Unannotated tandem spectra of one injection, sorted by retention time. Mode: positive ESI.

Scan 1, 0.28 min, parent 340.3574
257.2464 50
259.9018 53
263.2323 68
265.9076 45
269.2445 61
281.2492 50
289.9406 61
290.2626 50
293.2634 48
299.2288 66
300.9176 53
304.0527 49
305.9290 45
306.2755 72
306.9130 46
307.9472 45
309.9266 53
311.2766 49
311.9240 60
312.2889 60
312.9273 49
315.9270 57
316.2550 81
317.2723 63
318.2764 67
322.6930 54
328.9527 72
330.9514 100

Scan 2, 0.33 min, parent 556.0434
406.0883 40
409.4592 46
413.8367 39
414.8507 42
416.1047 43
419.8540 61
422.8528 42
423.2334 40
441.8613 48
471.1326 41
475.3800 40
478.8693 50
481.1234 49
489.9016 43
491.8714 57
495.8728 73
496.3639 40
500.8625 40
500.8979 49
505.8862 60
510.8891 52
512.8713 57
514.1448 40
514.8836 100
518.9030 39
528.8889 55
537.4518 58
546.8961 90

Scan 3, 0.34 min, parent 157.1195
106.9918 100
116.9747 90
120.9027 29
123.0628 26

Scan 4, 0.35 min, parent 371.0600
270.8990 47
274.2267 48
300.9106 44
303.2517 47
306.9250 45
312.0281 52
312.9496 47
316.2634 48
317.2885 74
318.0137 54
323.9351 45
330.2716 55
330.9801 53
331.2480 53
334.2634 53
335.2823 48
336.0598 49
336.2495 45
336.3735 52
336.9423 53
337.9591 58
338.2408 47
339.2661 45
340.2780 65
345.2807 59
346.9427 54
348.3189 45
351.2810 100

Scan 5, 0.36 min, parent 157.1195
98.0921 59
106.9916 96
116.9721 100
124.9995 45
134.9418 48
141.9600 35
143.0121 22
155.1192 40

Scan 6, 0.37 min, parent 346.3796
171.0325 67
259.9147 56
271.9118 49
293.2702 43
298.9432 46
301.9332 61
307.1482 83
311.2731 56
311.9273 55
312.0528 48
312.9377 80
316.2811 95
317.2763 85
318.9437 53
319.2746 47
323.2774 57
323.9449 75
324.2926 48
324.9666 48
325.9428 51
327.9359 47
328.2650 100
329.2832 49
329.9314 81
330.9588 49
334.9411 48
335.2762 51
336.9650 52

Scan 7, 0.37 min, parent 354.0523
219.0534 70
237.1457 49
258.2302 49
275.9061 49
299.2667 100
305.9255 44
307.9461 86
310.2578 48
313.2736 50
313.7492 53
313.9402 49
314.9344 43
316.2740 44
317.2726 50
322.2752 69
322.9433 42
323.9403 86
329.9350 45
334.2737 69
334.9374 46
335.2871 46
335.9359 55
337.9665 48
339.9482 45
340.9467 43
341.9541 47
343.2725 43
345.2882 42

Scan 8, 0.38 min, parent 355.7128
127.0096 32
219.0554 100
257.2305 33
258.9149 33
272.9102 32
275.9061 40
287.2536 33
297.2566 32
306.7544 35
310.2735 37
311.2696 63
311.9176 34
318.9273 53
323.9259 32
324.9428 36
325.3075 36
326.2807 32
328.2787 87
329.2776 59
329.9266 46
330.9386 43
334.2903 37
338.9512 35
340.2736 47
340.3850 32
345.2772 35
347.9479 36
354.1607 32

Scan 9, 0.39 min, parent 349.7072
259.9061 64
264.8942 50
269.2577 57
269.9220 66
274.9090 50
275.9227 66
276.9283 51
287.9993 55
298.9158 56
299.2752 66
300.2588 58
311.2696 54
314.9451 76
317.9256 62
319.9434 60
321.2793 66
322.2715 100
323.2688 50
324.9415 62
325.2867 58
329.9387 60
330.9455 59
334.2798 52
334.9667 56
336.9465 53
340.3116 51
343.9488 57
346.3057 68

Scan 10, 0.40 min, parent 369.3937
252.8900 88
269.2390 62
275.2422 64
288.9151 55
292.8854 57
296.7491 56
316.9078 67
317.2639 62
318.9583 62
323.9265 87
327.2589 54
328.2761 55
329.9327 100
330.0246 62
334.2712 74
334.9339 61
335.9337 53
336.3008 64
337.9556 91
339.3066 62
343.0736 55
346.2904 63
347.9516 53
351.9228 53
351.9713 56
352.2984 63
353.9467 94
365.9597 57

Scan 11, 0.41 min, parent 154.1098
87.0271 68
96.0281 42
106.9914 44
107.0244 55
109.1030 37
111.0066 38
113.9566 43
117.0873 91
118.0970 27
125.0415 51
126.0070 17
127.0096 49
127.0320 36
133.0143 30
134.0558 57
135.0993 100
136.1000 52
137.0137 32
137.0510 40
152.0494 46
152.1230 34

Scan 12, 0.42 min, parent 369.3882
264.9029 60
266.9349 46
277.9083 69
281.9070 51
311.2694 47
311.9235 46
317.2744 93
317.9287 91
323.2681 45
323.9218 47
326.9351 45
328.2632 100
329.3065 55
329.9238 46
331.9511 50
334.2831 46
334.9230 53
337.9593 47
339.2773 52
342.9617 52
345.2698 67
347.9569 49
348.9581 46
350.2490 48
352.9276 49
353.2753 48
357.9841 51
358.3091 68

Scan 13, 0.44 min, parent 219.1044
105.0350 17
112.9849 15
116.9732 17
138.9770 17
145.0178 14
151.0280 18
154.0723 100
154.9557 6
154.9755 5
155.0895 8
173.0472 31
175.0026 13
189.0536 20
191.0630 12
193.0674 14
194.9689 13
195.0773 8
209.0663 33
217.1067 13

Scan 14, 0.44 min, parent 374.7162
267.1202 38
275.2422 40
282.9014 40
293.9010 41
299.9245 38
301.9021 39
305.9047 37
311.9404 36
312.9389 37
315.2665 40
321.2650 36
322.2536 60
323.2682 37
327.2783 37
332.7091 36
334.2716 40
335.2653 37
335.9318 100
337.9556 38
338.2629 40
340.2831 58
341.9343 75
343.9512 43
348.2894 40
354.2932 37
354.9601 39
356.9571 37
363.3268 46

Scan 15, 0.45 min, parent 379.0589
193.0484 54
263.2355 55
270.8991 57
290.2694 52
312.9201 52
317.2651 52
317.2842 58
317.9464 54
318.1558 58
318.9512 52
319.7868 52
322.2744 53
324.9272 60
324.9666 62
328.0404 56
328.2672 100
333.2712 58
334.9229 56
335.9372 92
336.9315 68
344.9482 59
345.2525 55
345.9355 55
346.2910 54
352.9331 74
360.9483 52
364.2907 52
365.9588 66

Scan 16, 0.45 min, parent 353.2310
112.9876 8
115.0049 6
157.0831 8
171.0362 7
219.0541 100
220.0544 6
237.0630 30
283.9350 6
293.2609 6
295.2841 6
305.9187 6
307.1418 31
307.9354 8
308.1518 6
309.8146 6
310.2525 6
310.6942 5
313.2773 5
317.9146 6
318.9354 9
324.9452 5
327.2715 6
328.2653 5
335.9440 17
340.2602 6
342.2854 6
343.9541 6
346.2724 5

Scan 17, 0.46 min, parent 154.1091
96.0300 53
105.0432 45
116.0476 59
117.0862 48
118.0970 59
118.9982 30
125.0485 100
133.0533 51
134.0581 64
134.9442 36
134.9997 51
135.1004 77
135.1639 21
137.1023 40
145.0657 42
152.1226 49

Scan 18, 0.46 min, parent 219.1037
87.0234 43
88.9175 23
112.9890 38
115.0040 35
133.0155 43
154.0748 100
160.9089 32
165.0427 4
171.0305 48
173.0472 32
181.0150 18
191.0192 44
191.0539 32
192.0628 9
192.9655 35
197.0665 26
203.9973 34
217.1059 58
219.1008 33

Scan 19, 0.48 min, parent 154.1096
96.0309 78
105.0351 29
112.9923 22
117.0891 28
119.0916 19
125.0515 36
125.0685 25
134.0596 35
134.9813 31
135.1013 100
136.0653 19
136.1024 28
149.0176 34
152.0470 11

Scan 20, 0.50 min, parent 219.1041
112.9943 18
115.0039 19
115.0253 24
116.0518 18
120.9662 19
129.9572 18
130.0116 16
154.0742 100
173.0419 18
179.0648 22
188.9705 12
190.0415 14
191.0604 23
196.0177 15
207.0550 17
217.1069 58

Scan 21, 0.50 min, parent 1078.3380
157.0830 100
158.0896 17
603.0090 16
644.1616 16
662.2845 15
675.1004 15
726.5247 20
737.0145 13
806.7733 16
817.6204 16
832.7775 14
832.8177 15
841.0717 18
852.6516 14
869.1019 18
880.9434 18
890.1797 19
890.3281 16
901.9781 13
909.7869 13
943.9791 16
973.3878 16
979.2378 14
979.3125 14
991.6355 13
998.3571 21
1006.4011 20
1040.0548 19

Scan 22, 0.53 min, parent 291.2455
130.8841 4
135.1753 5
137.0345 5
142.1235 4
146.1122 5
157.0820 100
157.1352 3
157.1626 4
157.1851 2
157.8368 2
158.0835 6
159.0615 5
159.0891 3
160.1309 22
161.1309 5
177.0733 7
184.8900 5
194.9649 3
205.9511 4
212.9160 5
227.2233 6
227.9557 4
235.1124 5
244.0583 6
270.8922 2
271.0592 5
273.2148 6
289.2226 6

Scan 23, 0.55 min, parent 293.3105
117.0915 3
137.0346 3
157.0825 100
158.0891 5
159.0888 3
160.1339 7
161.0602 3
161.1436 3
179.0793 2
216.9443 3
234.0094 3
235.0253 3
236.0363 3
237.0016 2
247.0390 3
247.0640 3
248.0474 3
255.2397 2
257.9743 5
258.7258 3
263.2289 4
273.2191 3
275.2849 2
276.8982 3
279.7295 4
291.1444 2

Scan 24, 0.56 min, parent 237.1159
99.9551 15
119.0285 20
130.9809 23
131.0071 26
131.9698 20
154.0825 17
154.9853 15
166.9716 16
189.0196 17
189.0388 12
191.0520 13
194.0448 27
197.0302 19
207.0285 18
207.0410 21
213.0526 10
215.0378 16
218.0946 22
219.0521 100
220.0608 17
235.0240 18
235.1125 17
235.1674 14

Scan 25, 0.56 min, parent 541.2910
420.3484 47
428.8512 52
449.8981 49
453.3652 41
458.8636 50
461.0526 39
465.8650 46
466.2837 49
467.5261 39
468.7099 56
469.8607 41
471.9504 46
473.5597 40
478.4170 42
482.7699 54
484.1348 54
485.7384 40
486.2297 63
498.8758 39
501.8577 45
505.8966 90
509.8902 39
510.5014 39
514.8901 100
515.3950 47
515.9101 49
518.9152 43
523.8873 43

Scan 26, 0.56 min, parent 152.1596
100.9562 37
106.9872 34
113.9883 41
115.0081 21
116.0067 36
116.1482 34
117.0885 65
118.0947 100
125.0494 50
128.0194 9
132.0064 42
134.0580 55
135.1023 50
145.0656 49

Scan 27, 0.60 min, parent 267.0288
112.9880 21
117.0892 28
123.1158 23
130.0865 26
135.0043 23
135.1010 100
139.1460 27
146.0884 27
148.9920 24
179.0634 28
181.0016 25
197.0805 24
198.9928 24
208.0353 25
219.0508 48
221.0518 27
225.0007 22
225.0723 28
229.0357 25
239.0677 29
242.0517 24
243.0681 22
249.0855 39
251.2095 25
252.1312 22
252.9691 40
265.2181 22
265.2548 28

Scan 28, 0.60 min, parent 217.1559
126.9670 37
133.0189 49
154.9879 51
157.0812 100
171.0299 42
176.9557 30
191.0612 43
192.0518 29
194.9550 50
197.0665 28
207.0579 31
209.0726 43
215.0380 41

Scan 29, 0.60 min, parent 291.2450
102.0910 6
133.9199 4
142.1165 3
142.1592 2
157.0821 100
157.8645 3
158.0825 9
159.0878 7
160.0570 2
160.1299 9
161.0595 4
175.0552 4
186.9384 5
194.9273 4
194.9550 5
199.2090 3
199.2427 3
202.1685 3
234.9571 5
252.0143 5
252.9659 4
255.9270 6
265.0788 4
273.2149 7
274.0190 4
274.2232 5
289.2805 5

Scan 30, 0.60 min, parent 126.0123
87.0225 56
96.0320 50
105.0364 100
107.0285 45
109.8608 12
115.0173 39
115.0360 60
116.0476 54
117.0464 61

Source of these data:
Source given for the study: Homo sapiens
Mass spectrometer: maXis
Study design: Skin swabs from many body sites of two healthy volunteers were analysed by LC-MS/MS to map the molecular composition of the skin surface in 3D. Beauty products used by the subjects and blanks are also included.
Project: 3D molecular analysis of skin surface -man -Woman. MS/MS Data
